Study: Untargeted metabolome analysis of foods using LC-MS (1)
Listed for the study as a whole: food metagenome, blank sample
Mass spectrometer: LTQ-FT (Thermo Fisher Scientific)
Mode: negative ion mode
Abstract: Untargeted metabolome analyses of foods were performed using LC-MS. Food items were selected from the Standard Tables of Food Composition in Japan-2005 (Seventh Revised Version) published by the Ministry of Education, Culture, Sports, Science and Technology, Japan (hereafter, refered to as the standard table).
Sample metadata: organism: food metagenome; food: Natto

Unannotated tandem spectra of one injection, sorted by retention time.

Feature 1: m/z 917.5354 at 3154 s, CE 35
Very strong [> 60 %]	900.5997
Strong [25–60 %]	899.5264
Medium [5–25 %]	812.5270

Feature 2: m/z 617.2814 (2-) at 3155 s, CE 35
Very strong [> 60 %]	1189.5724
Strong [25–60 %]	573.3687, 594.3229
Medium [5–25 %]	599.3112, 1129.5603, 598.3630, 572.3443, 554.2037, 461.2405
Weak [≤ 5 %]	564.4093

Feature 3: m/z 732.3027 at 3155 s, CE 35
Very strong [> 60 %]	714.2864
Medium [5–25 %]	524.3513

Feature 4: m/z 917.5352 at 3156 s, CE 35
Very strong [> 60 %]	900.5354
Strong [25–60 %]	899.5583
Medium [5–25 %]	812.6577
Weak [≤ 5 %]	811.6152

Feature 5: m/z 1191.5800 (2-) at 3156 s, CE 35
Very strong [> 60 %]	1148.5304
Strong [25–60 %]	1149.5835, 1044.5112, 968.5160
Medium [5–25 %]	1026.5565, 1010.5699, 1130.5626, 1147.7715, 882.5065, 926.5146

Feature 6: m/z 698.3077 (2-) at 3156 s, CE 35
Very strong [> 60 %]	582.3937
Strong [25–60 %]	679.3884
Medium [5–25 %]	583.5536, 471.3774, 653.4233, 667.9658, 655.7574, 680.6371, 373.3240, 538.4092

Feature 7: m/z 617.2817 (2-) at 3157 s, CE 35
Very strong [> 60 %]	461.3239, 599.3577
Strong [25–60 %]	572.4307, 598.3107, 573.4758
Medium [5–25 %]	554.6995, 586.4778, 487.3408, 555.5544, 416.2968

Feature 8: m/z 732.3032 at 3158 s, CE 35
Very strong [> 60 %]	714.3217
Medium [5–25 %]	713.6971, 524.2987

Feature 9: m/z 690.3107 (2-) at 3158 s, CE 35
Very strong [> 60 %]	659.5954
Strong [25–60 %]	671.5377
Medium [5–25 %]	645.4299, 561.3350, 672.4833, 615.4647
Weak [≤ 5 %]	575.0587, 616.6761, 660.5305, 359.4555

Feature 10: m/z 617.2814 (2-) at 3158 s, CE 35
Very strong [> 60 %]	1189.5936, 599.3017, 573.4722, 594.2235
Strong [25–60 %]	461.3489, 572.3585, 598.3306
Medium [5–25 %]	555.3832, 577.7604, 607.9462

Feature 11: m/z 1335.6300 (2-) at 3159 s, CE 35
Very strong [> 60 %]	1189.5140, 1293.6155, 1275.6008
Strong [25–60 %]	1171.6333, 1317.4828, 967.4775, 1025.5264, 1043.5461, 1231.4547
Medium [5–25 %]	881.4828

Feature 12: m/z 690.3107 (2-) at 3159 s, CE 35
Very strong [> 60 %]	660.6548, 561.3793
Strong [25–60 %]	672.4890
Medium [5–25 %]	328.9838, 654.7012, 667.1276, 225.1128, 388.3035, 615.3841, 656.6321

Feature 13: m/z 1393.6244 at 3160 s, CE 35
Very strong [> 60 %]	1351.5173, 1247.5227, 1333.6190
Strong [25–60 %]	1205.6450, 1187.5107, 877.5535, 1289.5417, 1375.5349
Medium [5–25 %]	1229.6011, 1025.4347

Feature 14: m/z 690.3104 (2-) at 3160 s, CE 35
Very strong [> 60 %]	659.5230
Strong [25–60 %]	671.5584
Medium [5–25 %]	561.1923, 615.4813, 299.2646, 558.5590, 528.4830, 491.5829
Weak [≤ 5 %]	358.3750, 524.4174

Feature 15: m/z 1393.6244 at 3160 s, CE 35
Very strong [> 60 %]	1351.5691, 1247.5159, 1333.5603, 1205.5918
Strong [25–60 %]	1187.5437, 1352.6060, 877.4095, 1375.4698, 1231.5883, 1248.5032

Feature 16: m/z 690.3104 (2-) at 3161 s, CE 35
Very strong [> 60 %]	660.5790, 672.4851
Strong [25–60 %]	646.3631, 681.1331
Medium [5–25 %]	561.4427, 659.8318, 559.3826, 667.2631, 261.3084, 673.5447

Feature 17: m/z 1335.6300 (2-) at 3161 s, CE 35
Very strong [> 60 %]	1189.5029, 1293.5637, 1275.5974
Strong [25–60 %]	1171.6248, 1317.5164, 1993.3573, 1025.5508
Medium [5–25 %]	967.5024, 1043.5117, 881.5157

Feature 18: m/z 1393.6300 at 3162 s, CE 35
Very strong [> 60 %]	1351.6404, 1205.5984, 1247.4919, 1333.5901, 1187.5486
Strong [25–60 %]	1375.4395, 877.5527, 1289.6250
Medium [5–25 %]	1051.6144, 1229.6067

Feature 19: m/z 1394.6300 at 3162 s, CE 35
Very strong [> 60 %]	1351.5612, 1205.5408, 1247.4902, 1187.5033, 1333.5676
Strong [25–60 %]	1352.5649, 1375.4570, 877.4354, 1334.5441
Medium [5–25 %]	1206.6228

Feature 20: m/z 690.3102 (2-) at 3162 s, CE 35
Very strong [> 60 %]	659.5286
Strong [25–60 %]	671.5322
Medium [5–25 %]	660.6998, 645.3628, 299.3856, 561.4297, 277.4972, 672.4669
Weak [≤ 5 %]	376.1700, 356.5166

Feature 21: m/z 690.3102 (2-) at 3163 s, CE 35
Very strong [> 60 %]	660.4831, 561.3659, 673.5222
Strong [25–60 %]	647.5071, 667.3610, 646.5028, 672.8555, 672.2089, 518.6027, 661.2044

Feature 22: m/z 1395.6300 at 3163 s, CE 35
Very strong [> 60 %]	1352.4956, 1334.5225, 1206.5122
Strong [25–60 %]	1248.5419, 1188.6143, 1376.5564, 1290.3890
Medium [5–25 %]	1230.5212, 878.4459, 1353.6445

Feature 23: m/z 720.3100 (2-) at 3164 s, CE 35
Very strong [> 60 %]	591.3498, 1393.5546, 690.4118, 1394.5878
Strong [25–60 %]	702.3743, 261.1687
Medium [5–25 %]	517.3160, 388.3306, 447.3978, 701.6602

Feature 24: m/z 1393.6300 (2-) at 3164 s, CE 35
Very strong [> 60 %]	1351.6389, 1205.5591, 1187.5508, 1247.5771, 1333.5122
Strong [25–60 %]	877.5067, 1289.4528, 1229.4948, 1375.5383
Medium [5–25 %]	1169.5355

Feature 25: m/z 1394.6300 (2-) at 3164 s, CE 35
Very strong [> 60 %]	1351.5361, 1247.5513, 1205.5457, 1187.5156
Strong [25–60 %]	1333.5002, 1352.6271, 1375.5060, 1206.5549, 877.4982, 1248.6064

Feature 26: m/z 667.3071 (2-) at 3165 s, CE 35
Very strong [> 60 %]	646.4099
Medium [5–25 %]	341.2715, 1275.4828, 637.2114, 616.3951, 323.3835, 1215.5455, 598.4798, 607.4225, 649.3957

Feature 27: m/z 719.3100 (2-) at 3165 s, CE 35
Very strong [> 60 %]	700.3580
Strong [25–60 %]	591.3492, 690.4127, 674.3238, 701.2972, 702.4244
Medium [5–25 %]	675.3272, 378.2935, 689.4787, 687.5670

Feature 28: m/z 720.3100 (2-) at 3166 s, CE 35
Very strong [> 60 %]	1393.5431, 1394.5184, 591.4219
Strong [25–60 %]	690.3433, 702.3893, 261.2086
Medium [5–25 %]	517.3978, 447.3505, 388.2640, 701.6109

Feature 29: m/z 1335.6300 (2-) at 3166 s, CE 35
Very strong [> 60 %]	1189.4990, 1293.5565, 1171.6238
Strong [25–60 %]	1275.5527, 1317.4409, 967.4841, 1025.4927
Medium [5–25 %]	1231.4474, 925.6086, 1027.5089

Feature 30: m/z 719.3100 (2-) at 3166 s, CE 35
Very strong [> 60 %]	1393.5897
Strong [25–60 %]	700.4807, 591.3289
Medium [5–25 %]	690.3358, 701.4883, 674.4736, 702.5140, 675.3837, 696.4987, 261.2515

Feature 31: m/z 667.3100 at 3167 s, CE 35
Very strong [> 60 %]	646.3337
Medium [5–25 %]	341.3116, 616.3891, 637.2319, 323.3677, 598.5206
Weak [≤ 5 %]	607.4308

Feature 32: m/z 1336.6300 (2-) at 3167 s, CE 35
Very strong [> 60 %]	1293.6177, 1189.4659, 1190.6090, 1171.5562
Strong [25–60 %]	1317.5687, 1275.5510, 1294.6658, 967.4043, 1318.5872, 1276.5320

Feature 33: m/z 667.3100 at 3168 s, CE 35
Very strong [> 60 %]	646.3148
Medium [5–25 %]	341.2867, 637.2264, 323.3673, 616.4006, 598.5125, 607.3599
Weak [≤ 5 %]	623.5203, 454.4111

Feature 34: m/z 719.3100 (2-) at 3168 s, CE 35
Very strong [> 60 %]	1393.7375
Strong [25–60 %]	700.3917, 591.3633
Medium [5–25 %]	701.3707, 674.3781, 690.3591, 675.4876, 702.4589, 709.7711, 388.3295

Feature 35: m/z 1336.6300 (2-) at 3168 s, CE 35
Very strong [> 60 %]	1189.5867, 1293.5388, 1294.5549, 1190.6367
Strong [25–60 %]	1317.5234, 1171.5840, 1172.5876, 1275.5337, 1276.5532, 1318.5681

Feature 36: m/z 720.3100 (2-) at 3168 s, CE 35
Very strong [> 60 %]	1393.5370, 1394.5999
Strong [25–60 %]	591.3892, 690.4431
Medium [5–25 %]	702.4842, 261.2089, 701.6447, 675.5309, 388.3398, 517.3960

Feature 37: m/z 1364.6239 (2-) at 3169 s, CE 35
Very strong [> 60 %]	1335.5430, 1393.5592
Medium [5–25 %]	1293.6685, 1351.5547, 1435.6227

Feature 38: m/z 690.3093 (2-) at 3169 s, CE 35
Very strong [> 60 %]	667.7038
Medium [5–25 %]	646.7167, 673.4708, 389.3745, 647.4754, 1276.6278, 333.3122
Weak [≤ 5 %]	660.5688, 669.5544

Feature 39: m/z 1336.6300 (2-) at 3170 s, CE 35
Very strong [> 60 %]	1189.5328, 1293.5548, 1190.5591, 1171.4987
Strong [25–60 %]	1317.4912, 1294.5693, 967.4935, 1275.5955, 1172.5194
Medium [5–25 %]	1231.5885

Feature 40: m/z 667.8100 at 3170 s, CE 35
Very strong [> 60 %]	646.4387
Medium [5–25 %]	341.2960, 616.4125, 637.2648, 598.4531, 323.3606, 607.3171

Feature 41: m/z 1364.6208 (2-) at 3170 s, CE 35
Very strong [> 60 %]	1335.5608, 1393.6151
Medium [5–25 %]	1977.5837, 1293.6377, 1351.5674, 1435.6680

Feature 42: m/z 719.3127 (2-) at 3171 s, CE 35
Very strong [> 60 %]	1393.5686
Strong [25–60 %]	591.3981
Medium [5–25 %]	690.3577, 702.3765, 261.1955, 701.4406, 675.3362, 517.2819, 1394.5756
Weak [≤ 5 %]	388.3774

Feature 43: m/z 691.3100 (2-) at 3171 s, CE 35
Very strong [> 60 %]	667.7061
Medium [5–25 %]	646.7960, 673.2680, 389.3494, 647.5530, 333.3641
Weak [≤ 5 %]	1276.7255, 465.2919, 661.4291

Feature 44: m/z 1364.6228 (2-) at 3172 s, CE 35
Very strong [> 60 %]	1335.5057, 1393.5122
Medium [5–25 %]	1351.5073, 1293.5959, 1435.5587

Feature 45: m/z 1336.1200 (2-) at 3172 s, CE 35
Very strong [> 60 %]	1189.5647, 1293.5774
Strong [25–60 %]	1171.5579, 1317.4634, 1275.5208, 967.4369
Medium [5–25 %]	1009.5288, 1025.5236, 1231.5779, 1043.5400

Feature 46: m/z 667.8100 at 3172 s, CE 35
Very strong [> 60 %]	646.4509
Medium [5–25 %]	341.3345, 637.4178, 616.4968, 323.2731, 598.4000, 607.4709

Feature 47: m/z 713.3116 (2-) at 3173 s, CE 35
Very strong [> 60 %]	694.3300
Strong [25–60 %]	355.3074, 372.4229, 682.5473, 668.5060, 597.4661
Medium [5–25 %]	299.3212, 583.2764, 447.2516, 225.3230

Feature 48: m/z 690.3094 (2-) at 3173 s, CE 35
Very strong [> 60 %]	667.7181, 389.3958
Strong [25–60 %]	673.3430, 647.2169, 333.3893
Medium [5–25 %]	561.4357, 660.5932, 668.3739, 464.7217, 371.3775

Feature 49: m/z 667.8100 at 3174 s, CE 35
Very strong [> 60 %]	646.4349
Medium [5–25 %]	341.2604, 616.4909, 637.2734, 323.3385, 607.3006, 598.4649

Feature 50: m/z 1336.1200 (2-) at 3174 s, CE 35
Very strong [> 60 %]	1189.5502, 1293.5728
Strong [25–60 %]	1171.5029, 1317.4838, 1275.5311, 967.5140
Medium [5–25 %]	1025.5458, 925.4761, 1043.5986, 1027.4460

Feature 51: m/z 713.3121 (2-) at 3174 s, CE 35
Very strong [> 60 %]	694.4807
Strong [25–60 %]	682.4239, 668.5130, 583.4011
Medium [5–25 %]	337.4388, 355.3884, 597.2675, 299.1498, 372.3065, 695.3278

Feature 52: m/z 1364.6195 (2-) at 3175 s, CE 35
Very strong [> 60 %]	1392.4994, 1335.3262, 1345.5876
Strong [25–60 %]	1391.4979, 1336.6157, 1346.3096, 1322.7870, 1293.6902
Medium [5–25 %]	1321.6748, 954.3632

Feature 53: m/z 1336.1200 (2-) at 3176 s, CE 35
Very strong [> 60 %]	1999.8739
Strong [25–60 %]	1189.5669, 1293.5453
Medium [5–25 %]	1171.5421, 967.4424, 1317.4844, 1275.5549, 1231.4629, 1009.6506, 925.4708

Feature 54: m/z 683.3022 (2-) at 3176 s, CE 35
Very strong [> 60 %]	639.4501
Medium [5–25 %]	665.5128, 666.4660, 652.5430
Weak [≤ 5 %]	568.1544, 664.4680, 638.5033

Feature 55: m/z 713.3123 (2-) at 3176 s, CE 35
Very strong [> 60 %]	694.3433
Strong [25–60 %]	668.5587, 372.2634, 682.5863, 456.3157
Medium [5–25 %]	428.3154, 299.4714, 485.2092, 695.4929, 355.3563

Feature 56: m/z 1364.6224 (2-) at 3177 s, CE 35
Very strong [> 60 %]	1335.5640, 1393.5480
Strong [25–60 %]	1336.5776
Medium [5–25 %]	1394.5929, 1293.6106, 1351.6810, 1435.5396

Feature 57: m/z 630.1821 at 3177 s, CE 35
Very strong [> 60 %]	269.1389, 198.0887
Medium [5–25 %]	431.1266, 586.3799, 611.2328, 612.3112, 212.1592, 416.2180
Weak [≤ 5 %]	501.4664, 213.1741

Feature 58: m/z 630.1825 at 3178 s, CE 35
Very strong [> 60 %]	198.0201, 269.0156
Medium [5–25 %]	431.2650, 612.4966, 586.4119, 611.2553, 585.3309
Weak [≤ 5 %]	212.1149, 416.1761, 255.1006

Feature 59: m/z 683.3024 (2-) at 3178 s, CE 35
Very strong [> 60 %]	639.5895
Medium [5–25 %]	638.3318, 664.4135, 662.7088, 568.1472, 499.5562, 653.4609, 398.5162
Weak [≤ 5 %]	652.6038, 583.7877

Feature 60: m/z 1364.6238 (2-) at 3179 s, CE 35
Very strong [> 60 %]	1335.5369, 1393.5684, 1336.5120
Strong [25–60 %]	1394.5370
Medium [5–25 %]	1351.5735, 1293.4554, 983.9888
Weak [≤ 5 %]	1435.5634, 1352.7374
